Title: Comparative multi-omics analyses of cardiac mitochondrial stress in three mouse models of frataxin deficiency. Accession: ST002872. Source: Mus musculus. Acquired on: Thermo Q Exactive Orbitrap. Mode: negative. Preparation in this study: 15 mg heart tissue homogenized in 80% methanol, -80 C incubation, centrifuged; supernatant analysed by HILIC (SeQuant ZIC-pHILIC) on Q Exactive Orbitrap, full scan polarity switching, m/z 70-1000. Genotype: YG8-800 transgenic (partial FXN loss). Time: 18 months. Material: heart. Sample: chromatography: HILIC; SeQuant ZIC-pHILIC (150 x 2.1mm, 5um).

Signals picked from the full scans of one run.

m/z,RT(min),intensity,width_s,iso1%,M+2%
126.905,11.34,2.1e4,9,-,-
109.008,11.34,2.0e4,10,-,-
233.030,11.36,1.6e5,15,-,-
114.936,11.36,1.3e5,31,-,-
116.934,11.36,6.4e4,21,-,-
406.002,11.36,6.1e4,10,-,-
337.082,11.36,3.9e4,13,-,-
157.025,11.36,3.5e4,11,-,-
208.935,11.36,3.2e4,7,-,-
272.883,11.36,2.6e4,9,-,-
254.078,11.36,2.2e4,7,-,-
635.143,11.38,2.9e5,8,22,10
321.087,11.38,2.4e5,20,-,-
272.089,11.38,1.9e5,12,-,-
304.061,11.38,1.7e5,14,-,-
675.121,11.38,1.6e5,12,25,-
631.177,11.38,9.2e4,8,33,-
76.521,11.38,8.2e4,12,-,-
297.022,11.38,8.0e4,11,-,-
982.205,11.38,5.6e4,7,-,-
404.054,11.38,5.3e4,10,-,-
189.040,11.38,3.1e4,9,-,-
250.031,11.38,2.9e4,6,-,-
517.164,11.38,2.7e4,10,-,-
148.015,11.38,2.4e4,11,-,-
313.004,11.38,2.4e4,10,-,-
267.066,11.40,1.8e5,18,-,-
356.059,11.40,1.4e5,11,-,-
127.999,11.40,9.2e4,17,-,-
299.025,11.40,7.5e4,11,-,-
377.002,11.40,6.9e4,10,-,-
657.124,11.40,6.9e4,7,-,-
203.056,11.40,6.5e4,12,-,-
294.993,11.40,5.3e4,13,-,-
559.138,11.40,5.0e4,10,-,-
453.073,11.40,4.5e4,17,-,-
697.103,11.40,3.9e4,13,-,-
344.032,11.40,3.8e4,12,-,-
372.971,11.40,3.5e4,11,-,-
390.981,11.40,3.1e4,11,-,-
281.249,11.40,2.4e4,24,-,-
156.005,11.42,8.3e4,53,-,-
302.045,11.42,7.1e4,17,-,-
204.004,11.42,5.1e4,8,-,-
150.001,11.42,5.0e4,17,-,-
306.215,11.42,4.8e4,7,-,-
125.900,11.42,4.6e4,8,-,-
354.061,11.42,3.9e4,17,-,-
611.163,11.42,3.8e4,7,-,-
137.003,11.42,3.1e4,16,-,-
335.103,11.42,2.7e4,6,-,-
172.025,11.42,2.6e4,27,-,-
182.046,11.42,2.6e4,21,-,-
124.052,11.42,2.4e4,15,-,-
320.011,11.44,1.6e5,19,-,-
515.091,11.44,1.5e5,18,25,-
309.039,11.44,6.5e4,10,-,-
185.082,11.44,5.5e4,54,-,-
280.104,11.44,4.5e4,6,-,-
453.136,11.44,3.8e4,6,-,-
178.051,11.44,3.5e4,33,-,-
519.075,11.44,2.9e4,7,-,-
290.045,11.44,2.7e4,6,-,-
343.126,11.44,2.6e4,12,-,-
475.112,11.46,2.1e5,11,-,-
497.094,11.46,1.2e5,13,-,-
281.027,11.46,4.7e4,10,-,-
128.041,11.46,3.5e4,11,-,-
326.073,11.46,3.4e4,12,-,-
322.091,11.46,3.2e4,11,-,-
72.009,11.46,3.1e4,24,-,-
146.036,11.48,2.3e5,11,-,-
493.109,11.48,1.8e5,17,18,-
338.066,11.48,1.5e5,24,-,-
329.112,11.48,7.3e4,11,-,-
247.093,11.48,6.9e4,5,-,-
484.116,11.48,6.5e4,13,-,-
353.037,11.48,5.7e4,12,-,-
388.099,11.48,5.4e4,8,-,-
397.988,11.48,4.5e4,13,-,-
250.019,11.50,5.7e4,7,-,-
464.110,11.50,4.8e4,8,-,-
172.061,11.50,4.6e4,34,-,-
468.129,11.50,4.4e4,13,-,-
134.025,11.50,4.3e4,53,-,-
664.119,11.50,2.2e4,8,-,-
331.055,11.52,1.9e5,11,-,-
136.991,11.52,7.1e4,74,-,-
486.092,11.52,6.2e4,8,-,-
211.001,11.52,5.2e4,13,-,-
193.035,11.52,4.5e4,19,-,-
316.114,11.52,2.8e4,10,-,-
331.046,11.52,2.5e4,8,-,-
168.005,11.54,2.5e5,11,-,-
317.057,11.54,1.8e5,11,-,-
357.134,11.54,1.4e5,13,-,-
183.971,11.54,1.4e5,14,-,-
271.060,11.54,1.3e5,8,-,-
130.062,11.54,1.2e5,7,-,-
471.070,11.54,1.1e5,6,-,-
